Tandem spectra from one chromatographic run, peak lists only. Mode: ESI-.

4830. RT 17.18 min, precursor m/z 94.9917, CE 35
Dominant (above 50% of base peak): m/z 76.9688
Intermediate (10-50%): m/z 94.9917
Minor (below 10%): m/z 68.0129, 78.9176

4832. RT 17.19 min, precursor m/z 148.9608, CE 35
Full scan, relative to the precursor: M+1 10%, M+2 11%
Dominant (above 50% of base peak): m/z 74.9926, 148.9609
Minor (below 10%): m/z 65.9972, 75.9934, 81.0445, 90.9700, 106.0397, 107.0239, 122.0349

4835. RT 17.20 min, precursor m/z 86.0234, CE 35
Dominant (above 50% of base peak): m/z 86.0236
Minor (below 10%): m/z 63.9360, 64.0058, 82.0601

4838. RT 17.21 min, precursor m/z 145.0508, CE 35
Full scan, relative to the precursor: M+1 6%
Dominant (above 50% of base peak): m/z 118.0399, 145.0510
Intermediate (10-50%): m/z 77.0131
Minor (below 10%): m/z 59.9421, 64.0180, 65.0131, 72.9073, 72.9269, 83.1087, 100.9246, 101.0594, 105.0319, 118.9660

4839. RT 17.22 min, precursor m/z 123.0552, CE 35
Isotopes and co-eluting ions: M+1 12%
Dominant (above 50% of base peak): m/z 81.0446, 123.0552
Intermediate (10-50%): m/z 58.0286, 65.0133, 82.0286
Minor (below 10%): m/z 60.9918, 64.0181, 72.0066, 79.0290, 82.0399, 96.0442, 98.8932

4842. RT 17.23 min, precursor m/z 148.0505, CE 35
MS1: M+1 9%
Dominant (above 50% of base peak): m/z 74.9925
Intermediate (10-50%): m/z 106.0398, 148.0506
Minor (below 10%): m/z 54.0847, 65.0132, 65.9972, 67.0289, 68.0130, 92.0492, 105.0445, 113.8949, 121.0395, 146.0964

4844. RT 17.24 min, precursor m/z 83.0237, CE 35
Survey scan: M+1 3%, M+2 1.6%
Dominant (above 50% of base peak): m/z 83.0238
Minor (below 10%): m/z 65.0133, 65.9973, 72.8861

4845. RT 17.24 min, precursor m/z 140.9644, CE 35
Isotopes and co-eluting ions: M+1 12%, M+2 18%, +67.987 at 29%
Dominant (above 50% of base peak): m/z 74.9926
Minor (below 10%): m/z 63.9612, 75.9933, 99.0188, 99.0549, 114.0087, 140.9644

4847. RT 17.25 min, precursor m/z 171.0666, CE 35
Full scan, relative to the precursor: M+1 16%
Dominant (above 50% of base peak): m/z 171.0668
Intermediate (10-50%): m/z 65.0132, 89.0133, 105.0447, 130.0399, 144.0557
Minor (below 10%): m/z 61.9202, 74.9924, 81.0445, 106.0397, 117.0445, 127.0753, 129.0445, 144.0190, 148.9610, 156.0439

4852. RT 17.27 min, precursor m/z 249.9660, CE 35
Dominant (above 50% of base peak): m/z 249.9659
Intermediate (10-50%): m/z 74.9925, 218.2701, 236.9220
Minor (below 10%): m/z 79.1102, 102.9479, 223.9312, 225.9429, 231.9559

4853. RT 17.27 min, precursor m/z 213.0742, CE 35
Dominant (above 50% of base peak): m/z 213.0779
Intermediate (10-50%): m/z 64.9690, 149.1154
Minor (below 10%): m/z 63.9612, 65.9684, 66.9648, 92.0493, 93.0334, 93.0527, 94.0368, 136.0427, 137.0463, 141.0005, 142.0041, 146.0966, 147.0998, 148.1122, 156.0116, 157.0152

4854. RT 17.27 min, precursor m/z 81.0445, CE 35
Dominant (above 50% of base peak): m/z 81.0446
Intermediate (10-50%): m/z 65.0133
Minor (below 10%): m/z 53.0371, 53.9387, 64.0180, 67.9697

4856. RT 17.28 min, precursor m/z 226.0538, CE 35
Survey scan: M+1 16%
Dominant (above 50% of base peak): m/z 57.0334, 156.0116, 226.0539
Intermediate (10-50%): m/z 141.0006
Minor (below 10%): m/z 51.0716, 53.0810, 64.9691, 66.9147, 72.8782, 74.9926, 76.0921, 76.9900, 81.8699, 92.0494, 93.0332, 96.0334, 103.8659, 172.0509, 172.1613, 189.1053, 199.0621, 222.0908

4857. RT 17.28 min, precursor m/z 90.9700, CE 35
Dominant (above 50% of base peak): m/z 90.9701
Intermediate (10-50%): m/z 74.9895
Minor (below 10%): m/z 50.0024, 66.9293, 73.9505, 76.0724, 80.0293

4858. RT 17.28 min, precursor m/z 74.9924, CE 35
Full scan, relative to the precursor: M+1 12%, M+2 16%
Dominant (above 50% of base peak): m/z 74.9926

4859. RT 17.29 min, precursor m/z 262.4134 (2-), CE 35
Dominant (above 50% of base peak): m/z 74.9926, 249.9106, 257.9285, 258.4291, 258.9282
Intermediate (10-50%): m/z 60.9919, 215.9372, 216.4378, 222.9143, 222.9427, 223.9323, 224.9426, 225.4429, 226.8671, 232.4492, 232.9474, 235.9328, 236.4335, 236.9213, 236.9328, 244.9390, 245.4389, 245.9388, 262.4135, 270.9184, 271.4187, 271.9044, 271.9183, 280.9198, 306.9006, 514.3594
Minor (below 10%): m/z 63.8300, 66.5268, 210.3945, 248.9236, 249.4252

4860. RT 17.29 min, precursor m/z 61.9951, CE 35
Dominant (above 50% of base peak): m/z 61.9871
Intermediate (10-50%): m/z 61.9952
Minor (below 10%): m/z 60.9919

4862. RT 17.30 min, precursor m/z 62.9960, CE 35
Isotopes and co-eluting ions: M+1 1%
Dominant (above 50% of base peak): m/z 62.9961
Minor (below 10%): m/z 60.9918

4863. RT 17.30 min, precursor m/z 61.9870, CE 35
Dominant (above 50% of base peak): m/z 61.9871
Intermediate (10-50%): m/z 61.9952
Minor (below 10%): m/z 60.9919

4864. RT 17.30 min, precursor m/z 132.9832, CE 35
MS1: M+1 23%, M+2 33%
Dominant (above 50% of base peak): m/z 132.9832
Minor (below 10%): m/z 64.0180, 65.0133, 67.0290, 74.9926, 91.0289, 92.0323, 93.0000, 106.0398

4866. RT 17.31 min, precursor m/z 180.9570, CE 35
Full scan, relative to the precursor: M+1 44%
Dominant (above 50% of base peak): m/z 74.9926
Intermediate (10-50%): m/z 140.9646, 158.9754
Minor (below 10%): m/z 75.9936, 99.9182, 154.0404, 171.8466, 180.9575

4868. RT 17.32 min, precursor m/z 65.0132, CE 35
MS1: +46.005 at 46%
Dominant (above 50% of base peak): m/z 65.0133
Minor (below 10%): m/z 64.0055, 64.9691

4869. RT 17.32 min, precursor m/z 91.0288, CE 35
Dominant (above 50% of base peak): m/z 91.0289
Intermediate (10-50%): m/z 50.0024, 74.9895
Minor (below 10%): m/z 59.9661, 72.9139

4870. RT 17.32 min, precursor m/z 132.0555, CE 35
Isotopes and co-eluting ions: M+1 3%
Dominant (above 50% of base peak): m/z 67.0289, 91.0289, 132.0556
Intermediate (10-50%): m/z 65.0133, 74.9925, 81.0446, 105.0446
Minor (below 10%): m/z 50.0024, 58.0286, 64.0180, 66.0637, 72.9915, 73.0491, 76.9438, 77.0131, 90.0164, 90.0335, 93.0000, 106.0399

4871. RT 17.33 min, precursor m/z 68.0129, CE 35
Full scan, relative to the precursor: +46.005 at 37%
Dominant (above 50% of base peak): m/z 68.0130
Intermediate (10-50%): m/z 50.0024
Minor (below 10%): m/z 65.9972

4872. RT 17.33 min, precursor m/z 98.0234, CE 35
Dominant (above 50% of base peak): m/z 98.0235
Minor (below 10%): m/z 70.0287, 87.9356

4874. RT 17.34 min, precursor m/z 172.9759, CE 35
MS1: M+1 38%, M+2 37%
Dominant (above 50% of base peak): m/z 132.9832, 172.9760
Intermediate (10-50%): m/z 74.9925, 90.9701, 154.9587
Minor (below 10%): m/z 65.0132, 67.0288, 81.0446, 91.0289, 105.0444, 106.0398, 119.0240, 130.0398, 131.0350, 132.0556, 133.9839, 146.0348, 146.0715, 149.9619, 154.9467

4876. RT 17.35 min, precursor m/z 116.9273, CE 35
Dominant (above 50% of base peak): m/z 116.9274
Intermediate (10-50%): m/z 99.9246
Minor (below 10%): m/z 59.0126, 73.0283, 76.9903, 90.0085, 90.9702, 91.0700

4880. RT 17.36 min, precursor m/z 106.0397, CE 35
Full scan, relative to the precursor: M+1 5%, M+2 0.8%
Dominant (above 50% of base peak): m/z 106.0398
Intermediate (10-50%): m/z 64.0180, 65.0133
Minor (below 10%): m/z 59.9953, 72.9492

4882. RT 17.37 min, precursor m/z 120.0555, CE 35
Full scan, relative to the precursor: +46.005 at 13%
Dominant (above 50% of base peak): m/z 120.0555
Minor (below 10%): m/z 56.0648, 61.9871, 65.0132, 79.0288, 94.9917

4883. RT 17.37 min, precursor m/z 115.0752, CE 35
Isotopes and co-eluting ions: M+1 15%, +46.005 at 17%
Dominant (above 50% of base peak): m/z 74.9926, 115.0752
Intermediate (10-50%): m/z 71.0490, 73.0395
Minor (below 10%): m/z 51.9708, 58.0287, 59.0127, 64.9340, 69.8796, 71.0126, 82.9534, 84.9195, 97.9301, 104.0369

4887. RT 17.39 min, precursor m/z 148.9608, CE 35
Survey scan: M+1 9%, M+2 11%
Dominant (above 50% of base peak): m/z 74.9925, 148.9609
Minor (below 10%): m/z 65.0134, 75.9933, 90.9700, 106.0399

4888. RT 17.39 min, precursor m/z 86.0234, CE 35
Dominant (above 50% of base peak): m/z 86.0235
Minor (below 10%): m/z 63.7170, 63.8196, 67.8019, 69.3259, 73.9059, 74.4031, 75.5792, 75.6264, 79.1556

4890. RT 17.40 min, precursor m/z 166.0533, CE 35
Dominant (above 50% of base peak): m/z 166.0536
Intermediate (10-50%): m/z 79.9561
Minor (below 10%): m/z 67.0289, 74.9926, 80.9640, 81.0447, 82.0399, 83.0240, 97.0395, 109.0396, 122.0319, 123.0555, 124.0505, 125.0345, 130.8833, 139.0503, 150.0084

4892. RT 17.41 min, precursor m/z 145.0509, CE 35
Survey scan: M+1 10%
Dominant (above 50% of base peak): m/z 118.0399
Intermediate (10-50%): m/z 77.0132, 145.0510
Minor (below 10%): m/z 51.0379, 64.0180, 65.0133, 73.0185, 104.0244

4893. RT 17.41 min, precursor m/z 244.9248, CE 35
Dominant (above 50% of base peak): m/z 74.9925, 216.7486, 240.9406
Intermediate (10-50%): m/z 50.0262, 51.0006, 72.0295, 86.0544, 126.1405, 158.8712, 183.9105, 216.7618, 218.9452, 227.9509

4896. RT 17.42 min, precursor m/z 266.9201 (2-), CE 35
Dominant (above 50% of base peak): m/z 292.9202, 310.9303
Intermediate (10-50%): m/z 63.6482, 63.8551, 74.9926, 90.5358, 196.1311, 218.9460, 227.9388, 240.4305, 240.9299, 240.9457, 253.4194, 253.9194, 264.9433, 284.9429, 318.8994, 349.6972, 354.5293

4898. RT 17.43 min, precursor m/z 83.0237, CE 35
Dominant (above 50% of base peak): m/z 83.0238
Minor (below 10%): m/z 65.0133, 68.0003

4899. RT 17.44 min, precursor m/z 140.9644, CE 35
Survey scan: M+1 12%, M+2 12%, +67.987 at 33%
Dominant (above 50% of base peak): m/z 74.9926
Minor (below 10%): m/z 63.9612, 75.9933, 99.0551, 114.0087

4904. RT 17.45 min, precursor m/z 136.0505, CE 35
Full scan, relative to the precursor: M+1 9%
Dominant (above 50% of base peak): m/z 136.0505
Intermediate (10-50%): m/z 65.0132, 67.0289, 72.9274, 75.9934, 77.0133, 78.9578, 81.0444, 83.0238, 95.0239, 96.0317, 106.0398, 109.0395, 118.0398, 121.1180, 133.8993
Minor (below 10%): m/z 93.0334, 129.8476

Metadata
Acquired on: Q Exactive
Preparation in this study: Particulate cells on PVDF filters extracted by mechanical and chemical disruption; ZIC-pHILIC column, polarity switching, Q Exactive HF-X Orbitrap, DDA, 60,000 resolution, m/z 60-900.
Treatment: 13C7,15N-labelled homarine
Method: HILIC negative mode DDA
Dose: 90 nM
Latitude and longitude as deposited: 48.15 N, 123.01 W
Time: 0 hours
Setting: Puget Sound seawater, 8 m depth, summer
Material: marine particulate matter on filter
Title: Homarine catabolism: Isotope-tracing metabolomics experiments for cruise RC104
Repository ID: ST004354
